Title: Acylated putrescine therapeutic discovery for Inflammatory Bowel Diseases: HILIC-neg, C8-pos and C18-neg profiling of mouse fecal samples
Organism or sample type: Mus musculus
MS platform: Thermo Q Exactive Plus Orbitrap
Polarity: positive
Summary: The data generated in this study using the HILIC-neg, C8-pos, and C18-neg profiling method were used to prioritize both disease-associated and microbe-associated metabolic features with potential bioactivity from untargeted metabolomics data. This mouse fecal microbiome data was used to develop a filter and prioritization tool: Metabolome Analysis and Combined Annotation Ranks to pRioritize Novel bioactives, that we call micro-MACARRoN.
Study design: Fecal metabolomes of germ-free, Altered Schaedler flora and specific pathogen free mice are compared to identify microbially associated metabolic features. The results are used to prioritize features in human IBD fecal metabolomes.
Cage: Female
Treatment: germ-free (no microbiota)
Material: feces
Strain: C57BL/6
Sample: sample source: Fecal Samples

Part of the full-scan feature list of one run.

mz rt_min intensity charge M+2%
514.015 5.13 3.8e5 - -
469.672 5.13 3.4e5 - -
499.023 5.14 3.5e5 3 -
717.503 5.14 5.3e5 2 -
485.271 5.14 4.4e5 - -
349.237 5.15 8.0e5 - -
673.980 5.15 7.5e5 - -
513.680 5.15 3.9e5 - -
484.347 5.15 3.0e5 - -
397.272 5.15 9.4e5 1 -
695.992 5.15 6.2e5 2 -
770.518 5.15 4.7e5 - -
513.364 5.16 4.7e5 - -
740.018 5.16 3.1e5 - -
651.465 5.16 1.2e6 2 -
266.172 5.16 6.3e5 1 -
484.681 5.16 3.0e5 - -
673.478 5.17 1.2e6 - -
695.491 5.17 7.8e5 - -
353.200 5.17 4.4e5 - -
547.402 5.17 3.6e5 1 -
629.451 5.17 8.6e5 - -
583.323 5.17 4.4e5 1 -
299.195 5.17 3.7e5 - -
361.166 5.17 3.6e5 - -
403.281 5.17 1.7e6 1 -
293.178 5.17 5.9e5 1 -
379.261 5.18 1.5e6 1 -
398.326 5.18 9.6e5 - -
623.455 5.18 6.6e5 - -
452.373 5.18 4.5e5 - -
534.031 5.18 3.6e5 3 -
691.444 5.18 3.4e5 - -
708.543 5.18 3.3e5 - -
629.473 5.18 3.0e5 - -
399.326 5.18 5.5e5 - -
601.334 5.18 4.8e5 - -
528.356 5.18 3.1e5 - -
482.361 5.19 1.4e6 1 -
709.539 5.19 1.2e6 1 -
548.371 5.19 7.6e5 - -
629.953 5.19 7.5e5 - -
607.439 5.19 4.9e5 - -
289.252 5.19 3.1e5 - -
585.928 5.19 3.0e5 2 -
421.253 5.20 1.2e6 - -
700.589 5.20 1.0e6 1 -
460.279 5.20 5.8e5 - -
726.603 5.20 4.4e5 - -
552.379 5.20 4.1e5 - -
777.525 5.20 3.6e5 - -
674.483 5.20 3.3e5 - -
643.450 5.21 3.5e5 - -
326.306 5.21 1.2e6 - -
387.326 5.21 1.1e6 - -
389.326 5.21 1.0e6 - -
348.292 5.21 7.1e5 - -
953.731 5.21 6.3e5 - -
371.295 5.21 5.5e5 - -
549.374 5.21 5.3e5 - -
439.301 5.21 1.8e6 - -
728.602 5.21 9.3e5 - -
332.314 5.21 5.4e5 - -
650.539 5.21 4.4e5 - -
585.425 5.21 4.3e5 - -
652.539 5.22 7.3e5 - -
754.017 5.22 5.3e5 - -
737.484 5.22 4.6e5 - -
708.504 5.22 4.2e5 - -
759.528 5.23 1.4e6 1 -
1029.793 5.23 6.2e5 - -
712.513 5.23 1.4e6 - -
1043.787 5.23 1.2e6 - -
762.503 5.23 9.9e5 - -
707.502 5.23 7.2e5 - -
227.183 5.23 3.2e5 - -
680.534 5.24 1.7e6 2 -
637.304 5.24 1.3e6 - -
651.535 5.24 1.1e6 - -
354.336 5.24 1.1e6 - -
336.325 5.24 8.3e5 - -
429.252 5.24 1.7e6 - -
622.395 5.24 9.4e5 - -
669.546 5.24 7.8e5 - -
416.239 5.24 7.8e5 - -
413.306 5.24 7.0e5 - -
430.376 5.24 6.7e5 - -
431.389 5.24 4.0e5 - -
710.010 5.25 5.3e5 - -
777.025 5.25 8.8e5 - -
283.282 5.26 5.0e5 - -
356.275 5.26 7.8e5 - -
689.582 5.26 7.4e5 - -
747.521 5.26 6.8e5 - -
641.445 5.26 6.7e5 - -
623.416 5.26 5.7e5 - -
701.592 5.26 5.3e5 - -
535.270 5.26 4.4e5 - -
605.404 5.27 1.0e6 - -
538.703 5.27 5.8e5 3 -
